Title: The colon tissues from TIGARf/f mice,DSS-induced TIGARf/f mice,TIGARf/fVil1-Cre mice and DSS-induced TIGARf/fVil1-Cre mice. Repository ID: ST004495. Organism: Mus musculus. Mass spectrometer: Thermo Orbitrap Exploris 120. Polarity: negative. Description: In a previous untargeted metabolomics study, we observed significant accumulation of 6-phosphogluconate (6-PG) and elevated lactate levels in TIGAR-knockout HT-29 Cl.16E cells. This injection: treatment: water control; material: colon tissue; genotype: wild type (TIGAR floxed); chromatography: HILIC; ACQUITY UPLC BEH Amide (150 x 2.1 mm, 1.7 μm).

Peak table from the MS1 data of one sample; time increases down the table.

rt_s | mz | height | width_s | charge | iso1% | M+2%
316 | 73.0295 | 3.0e5 | 3 | - | - | -
316 | 203.0231 | 2.3e5 | 27 | - | - | -
316 | 282.0844 | 2.0e5 | 2 | - | - | -
316 | 202.0262 | 2.0e5 | 27 | - | - | -
316 | 213.0172 | 1.9e5 | 10 | - | - | -
316 | 276.0726 | 1.4e5 | 4 | - | - | -
316 | 72.9931 | 1.3e5 | 11 | - | - | -
316 | 177.0405 | 1.3e5 | 6 | - | - | -
317 | 87.0088 | 6.3e5 | 9 | - | - | -
317 | 83.0251 | 2.1e5 | 57 | - | - | -
317 | 130.0510 | 1.9e5 | 3 | - | - | -
317 | 117.0192 | 1.7e5 | 8 | - | - | -
317 | 84.9907 | 1.6e5 | 75 | - | - | -
318 | 158.9391 | 5.8e5 | 30 | - | - | -
318 | 111.0200 | 4.1e5 | 4 | - | - | -
318 | 118.9926 | 2.4e5 | 9 | - | - | -
318 | 93.0207 | 2.0e5 | 4 | - | - | -
318 | 299.0062 | 7.5e5 | 28 | - | - | -
318 | 119.0170 | 3.8e5 | 3 | - | - | -
319 | 223.9543 | 2.0e5 | 52 | - | - | -
319 | 174.9925 | 2.8e5 | 56 | - | - | -
319 | 116.9286 | 2.6e5 | 5 | - | - | -
319 | 118.9926 | 2.4e5 | 14 | - | - | -
319 | 132.8679 | 2.0e5 | 10 | - | - | -
319 | 218.9583 | 2.0e5 | 55 | - | - | -
320 | 120.0316 | 3.6e5 | 4 | - | - | -
320 | 116.0353 | 1.5e5 | 1 | - | - | -
320 | 231.9785 | 1.3e5 | 55 | - | - | -
321 | 240.9696 | 8.5e5 | 53 | - | - | -
321 | 242.9665 | 4.8e5 | 53 | - | - | -
321 | 220.9959 | 2.3e5 | 56 | - | - | -
322 | 236.9711 | 4.6e5 | 56 | 1 | 7 | -
322 | 222.0984 | 1.3e5 | 2 | - | - | -
322 | 120.0316 | 3.5e5 | 3 | - | - | -
323 | 232.9754 | 1.7e5 | 28 | - | - | -
324 | 120.0316 | 3.7e5 | 3 | - | - | -
324 | 125.0432 | 1.4e5 | 45 | - | - | -
324 | 218.1034 | 8.8e5 | 2 | 1 | 11 | -
324 | 93.0207 | 2.2e5 | 6 | - | - | -
324 | 88.0404 | 1.6e5 | 2 | - | - | -
324 | 116.9286 | 2.3e5 | 3 | - | - | -
324 | 119.9470 | 2.0e5 | 11 | - | - | -
324 | 478.9857 | 1.7e5 | 28 | - | - | -
325 | 143.9915 | 6.3e5 | 30 | - | - | -
325 | 244.9653 | 3.3e5 | 49 | - | - | -
325 | 396.9824 | 1.4e5 | 27 | 1 | 15 | -
326 | 162.9824 | 1.6e5 | 60 | - | - | -
326 | 103.0401 | 2.6e5 | 2 | - | - | -
326 | 120.0316 | 3.5e5 | 1 | - | - | -
327 | 257.0434 | 3.0e5 | 5 | 1 | 10 | 38
327 | 87.0200 | 2.5e5 | 7 | - | - | -
327 | 102.0277 | 1.2e5 | 2 | - | - | -
327 | 113.0245 | 1.9e5 | 5 | - | - | -
327 | 284.0624 | 2.6e5 | 6 | - | - | -
327 | 221.0666 | 3.3e5 | 5 | 1 | 10 | -
328 | 266.1147 | 1.7e5 | 2 | - | - | -
328 | 186.0020 | 3.1e5 | 5 | - | - | -
329 | 531.3511 | 3.1e5 | 3 | 1 | 28 | -
329 | 183.0275 | 3.7e5 | 5 | 1 | 7 | -
329 | 154.0371 | 2.4e5 | 3 | - | - | -
329 | 116.9285 | 2.2e5 | 3 | - | - | -
329 | 93.0207 | 2.0e5 | 4 | - | - | -
330 | 119.0170 | 2.8e5 | 5 | - | - | -
331 | 126.0197 | 1.6e5 | 3 | - | - | -
331 | 144.0302 | 1.9e5 | 6 | - | - | -
331 | 229.0078 | 1.4e5 | 5 | - | - | -
331 | 120.0316 | 3.5e5 | 3 | - | - | -
331 | 116.9286 | 2.1e5 | 4 | - | - | -
332 | 138.0422 | 5.3e5 | 2 | 1 | 5 | -
332 | 139.0262 | 1.6e5 | 2 | - | - | -
333 | 181.0479 | 9.9e5 | 2 | 1 | 5 | -
333 | 118.9926 | 1.9e5 | 3 | - | - | -
333 | 87.0087 | 1.8e5 | 5 | - | - | -
333 | 116.9725 | 1.7e5 | 5 | - | - | -
334 | 89.0244 | 7.0e5 | 1 | - | - | -
334 | 341.0832 | 7.5e5 | 2 | 1 | 11 | -
334 | 154.9474 | 2.0e5 | 24 | - | - | -
334 | 172.9579 | 2.0e5 | 25 | - | - | -
334 | 162.9399 | 4.3e5 | 16 | - | - | -
334 | 314.0649 | 3.0e5 | 2 | 1 | 14 | 29
334 | 757.5191 | 2.8e5 | 1 | 1 | 46 | -
335 | 498.3548 | 2.8e5 | 2 | 1 | 30 | -
335 | 83.0251 | 2.1e5 | 3 | - | - | -
335 | 470.3235 | 1.8e5 | 2 | - | - | -
335 | 196.9944 | 1.4e5 | 24 | - | - | -
335 | 730.5008 | 1.2e5 | 1 | 1 | 33 | 37
335 | 140.0354 | 6.9e5 | 1 | - | - | -
335 | 244.0827 | 5.5e5 | 1 | 1 | 12 | -
335 | 87.0088 | 4.1e5 | 2 | - | - | -
335 | 754.5449 | 3.3e5 | 1 | 1 | 40 | -
335 | 170.0459 | 2.9e5 | 1 | - | - | -
335 | 184.0616 | 2.6e5 | 1 | - | - | -
335 | 262.0932 | 2.4e5 | 2 | - | - | -
335 | 154.0510 | 2.1e5 | 1 | - | - | -
335 | 99.0088 | 2.0e5 | 8 | - | - | -
335 | 249.1497 | 2.0e5 | 2 | - | - | -
335 | 263.0972 | 1.7e5 | 2 | - | - | -
335 | 113.0245 | 1.7e5 | 2 | - | - | -
335 | 402.9996 | 1.5e5 | 30 | - | - | -
335 | 125.0245 | 1.3e5 | 2 | - | - | -
